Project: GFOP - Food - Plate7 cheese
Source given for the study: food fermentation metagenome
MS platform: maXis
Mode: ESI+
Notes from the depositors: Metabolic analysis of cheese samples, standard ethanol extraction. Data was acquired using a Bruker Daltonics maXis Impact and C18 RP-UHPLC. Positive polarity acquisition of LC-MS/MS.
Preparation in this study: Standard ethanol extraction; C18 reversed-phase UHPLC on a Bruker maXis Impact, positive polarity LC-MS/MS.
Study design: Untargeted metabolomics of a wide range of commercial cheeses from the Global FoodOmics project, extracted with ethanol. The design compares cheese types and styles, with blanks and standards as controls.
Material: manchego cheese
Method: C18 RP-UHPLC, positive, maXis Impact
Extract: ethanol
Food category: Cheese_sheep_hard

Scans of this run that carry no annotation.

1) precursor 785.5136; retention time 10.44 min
strong (>30%): 785.5094
weak (<5%): 184.0733 200.1207 475.2841 533.3353 591.3662 762.5107 763.0344

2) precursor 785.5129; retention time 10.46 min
strong (>30%): 785.5110
weak (<5%): 87.0439 184.0698 190.9034 417.2441 475.2864 533.3328 591.3708 649.4099 762.5061 763.0190

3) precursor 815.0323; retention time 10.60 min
strong (>30%): 815.0334
weak (<5%): 341.1838 417.2434 475.2848 533.3253 591.3673 649.4278 765.4989 792.0372

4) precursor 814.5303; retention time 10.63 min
strong (>30%): 814.5309
weak (<5%): 87.0437 200.1205 417.2420 475.2793 533.3212 649.4199 707.4547 812.0596

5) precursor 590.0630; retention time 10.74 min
strong (>30%): 590.0633
medium (5-30%): 587.5459 588.5615

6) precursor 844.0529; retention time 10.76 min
strong (>30%): 844.0518
weak (<5%): 87.0425 115.0723 417.2451 475.2847 533.3254 591.3688 649.4053 650.4145 707.4523 765.5079 821.0439 841.5563

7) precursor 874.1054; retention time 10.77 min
strong (>30%): 874.0999
weak (<5%): 190.9002 331.2088 389.2465 505.3385 563.3848 621.4131 679.4589 737.5076 795.5492 843.5609 872.5822

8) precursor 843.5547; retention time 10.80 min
strong (>30%): 843.5525
weak (<5%): 87.0437 203.1265 417.2381 475.2839 533.3251 591.3643 592.3742 649.4164 765.4974 841.9160

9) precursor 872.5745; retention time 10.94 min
strong (>30%): 872.5748
weak (<5%): 87.0443 99.0823 190.9000 258.1659 417.2426 475.2834 476.2883 533.3240 591.3791 649.4114 707.4464 765.5037 823.5283 850.5623 870.5939

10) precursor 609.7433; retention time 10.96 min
strong (>30%): 609.7438
weak (<5%): 282.3164 409.2743 447.2914

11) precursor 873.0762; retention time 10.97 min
strong (>30%): 873.0754
weak (<5%): 99.0819 200.1196 287.1875 417.2498 475.2805 533.3280 591.3743 649.4138 650.4100 707.4462 765.5052 823.5368 850.0636

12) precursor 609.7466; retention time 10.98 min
strong (>30%): 609.7444
medium (5-30%): 438.2870 447.2834 505.3258
weak (<5%): 282.3181 380.2480 563.3712 606.4158

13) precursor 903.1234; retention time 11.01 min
strong (>30%): 903.1230
medium (5-30%): 901.5903
weak (<5%): 99.0804 389.2535 505.3288 563.3731 621.4111 622.4255 679.4672 737.4988 738.5061 853.5586

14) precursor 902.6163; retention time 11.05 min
strong (>30%): 902.6161
medium (5-30%): 190.9035
weak (<5%): 707.4561 900.1355

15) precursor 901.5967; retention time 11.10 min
strong (>30%): 901.5949
weak (<5%): 87.0440 157.1228 200.1218 229.1423 417.2475 475.2781 533.3250 591.3799 649.4143 707.4460 765.4991 814.5322 823.5256 878.5871 881.5773 899.1152 899.6159

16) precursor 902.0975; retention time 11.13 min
strong (>30%): 902.0958
weak (<5%): 87.0460 157.1226 200.1167 417.2540 475.2781 533.3323 534.3449 591.3647 649.4110 707.4467 708.4638 765.4948 879.1082 899.1177 899.6198

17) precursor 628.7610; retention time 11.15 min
strong (>30%): 628.7574
weak (<5%): 190.8933 389.2476 625.3077

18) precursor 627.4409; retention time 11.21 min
strong (>30%): 624.0296
medium (5-30%): 389.2468 447.2888 525.3481 621.4208 624.3781 625.0375 625.3905

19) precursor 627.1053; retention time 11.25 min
strong (>30%): 624.0316
medium (5-30%): 313.1969 389.2508 447.2879 496.8328 542.0067 563.3705 623.0252 623.3616 624.3734 625.0394 625.3920

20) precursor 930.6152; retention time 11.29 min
strong (>30%): 930.6160
medium (5-30%): 591.3704 928.6518
weak (<5%): 99.0799 115.0747 175.1345 200.1213 229.1438 359.1988 417.2412 475.2872 533.3221 549.4117 592.3771 649.4127 650.4216 707.4518 765.4915 766.4858 823.5344 824.5526 928.1384

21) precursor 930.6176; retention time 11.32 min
strong (>30%): 930.6165
weak (<5%): 417.2527 475.2826 591.3843 649.4072 650.4235 707.4548 765.4951 882.5923 928.1315 928.6427

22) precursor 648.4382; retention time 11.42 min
strong (>30%): 648.4391
weak (<5%): 351.2264 389.2474 390.2611 409.2734 438.2877 447.2972 467.3075 481.3091 505.3375 563.3728 632.4137

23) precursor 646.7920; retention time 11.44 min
strong (>30%): 371.2419 380.7483 389.2489 409.2668 447.3015 467.3067 467.8101 505.3372 583.3945 621.4164 632.4271 643.5851

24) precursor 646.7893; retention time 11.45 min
strong (>30%): 176.0677 313.2018 438.2918 467.3127 475.2881 496.3272 505.3416 563.3706 621.4136 632.0873 632.4214

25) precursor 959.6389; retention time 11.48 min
strong (>30%): 959.6395
weak (<5%): 200.1194 649.4246 707.4395 765.5035 957.1452 957.6602

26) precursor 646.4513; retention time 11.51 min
strong (>30%): 99.0803 389.2477 409.2697 447.2899 467.3127 503.3193 563.3690 632.0735 632.4243 632.7571

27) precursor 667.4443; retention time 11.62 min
strong (>30%): 667.4449
medium (5-30%): 176.0669

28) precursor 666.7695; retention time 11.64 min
strong (>30%): 666.7690
medium (5-30%): 475.2897 591.3765 651.4280 651.7742 652.1046 664.4590

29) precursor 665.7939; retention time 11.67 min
strong (>30%): 117.0887 136.0591 417.2417 447.2824 452.2844 467.3045 533.3257 649.4049 651.4480 651.7623 652.1190

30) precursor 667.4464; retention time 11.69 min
strong (>30%): 667.4482
weak (<5%): 87.0449 157.1218 162.0503 176.0628 380.2452 409.2644 409.7677 417.2465 423.2613 438.2831 438.7954 467.3102 475.2873 539.3510 554.8643 563.3718 591.3724 621.4105 651.4242 651.7698 652.1127

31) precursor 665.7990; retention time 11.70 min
strong (>30%): 134.9993 380.2445 417.2465 591.3725 649.4218 651.4297 651.7668 652.1003
medium (5-30%): 136.0576 505.3326 612.9086 663.4328

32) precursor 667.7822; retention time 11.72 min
strong (>30%): 667.7840
weak (<5%): 87.0436 175.1311 371.2380 380.2473 389.2524 409.2671 417.2483 423.2615 438.2879 447.2935 467.3139 467.8133 475.2883 496.3163 525.3497 533.3278 591.3638 651.4333 651.7696 652.0974 666.0860

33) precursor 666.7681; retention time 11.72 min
strong (>30%): 666.7673
medium (5-30%): 389.2488 447.2907 651.4274 651.7687 652.1129
weak (<5%): 87.0439 200.1234 233.1745 273.1846 351.2205 409.2652 438.7890 467.3095 475.2906 496.3218 563.3754

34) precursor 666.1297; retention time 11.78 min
strong (>30%): 135.0019 157.1020 162.0532 351.2256 380.2440 438.2870 495.2624 551.3261 621.4054 651.4247 663.4457

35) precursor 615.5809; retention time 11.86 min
strong (>30%): 615.5777
weak (<5%): 135.0038

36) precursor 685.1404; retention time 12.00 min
strong (>30%): 175.0343 380.7396 409.2618 439.2945 452.2855 525.3568 621.4073 648.0231 662.4402 670.7860 671.1132 681.9055 683.4236

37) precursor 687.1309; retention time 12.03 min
strong (>30%): 687.1330
medium (5-30%): 685.4350
weak (<5%): 157.1059 176.0639 467.3064 481.3073 496.3362 670.7765

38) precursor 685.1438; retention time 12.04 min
strong (>30%): 135.0021 157.1026 176.0673 389.2426 438.2865 447.2902 467.3078 467.8094 525.3364 615.4973 683.4321

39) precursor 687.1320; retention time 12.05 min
strong (>30%): 687.1345
medium (5-30%): 685.4369
weak (<5%): 351.2229 389.2560 438.2905 438.7950 447.2800 505.3338 554.3802 670.7729 671.0936 679.4519

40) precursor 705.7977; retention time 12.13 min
strong (>30%): 705.8000
medium (5-30%): 135.0048 394.2400 481.3087 686.8015 687.1247 690.1261 690.4542 690.7981
weak (<5%): 87.0438 176.0676

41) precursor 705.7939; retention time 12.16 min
strong (>30%): 705.7962
medium (5-30%): 423.2664 690.1177 690.4630 703.5453
weak (<5%): 135.0018 176.0679 475.2867 686.8066 687.1340 687.4649 690.8083 691.1247

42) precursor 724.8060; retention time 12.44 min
strong (>30%): 724.8095
medium (5-30%): 176.0605 657.5128 685.4403 706.1587 706.4901 706.8162 707.1500 709.7804 709.8260 710.1444 710.4869

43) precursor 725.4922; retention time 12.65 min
strong (>30%): 725.4908
medium (5-30%): 134.9985 657.5031 685.4315

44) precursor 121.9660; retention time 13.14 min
strong (>30%): 62.9294 64.9287 83.0618 105.0445 107.0667 121.9647
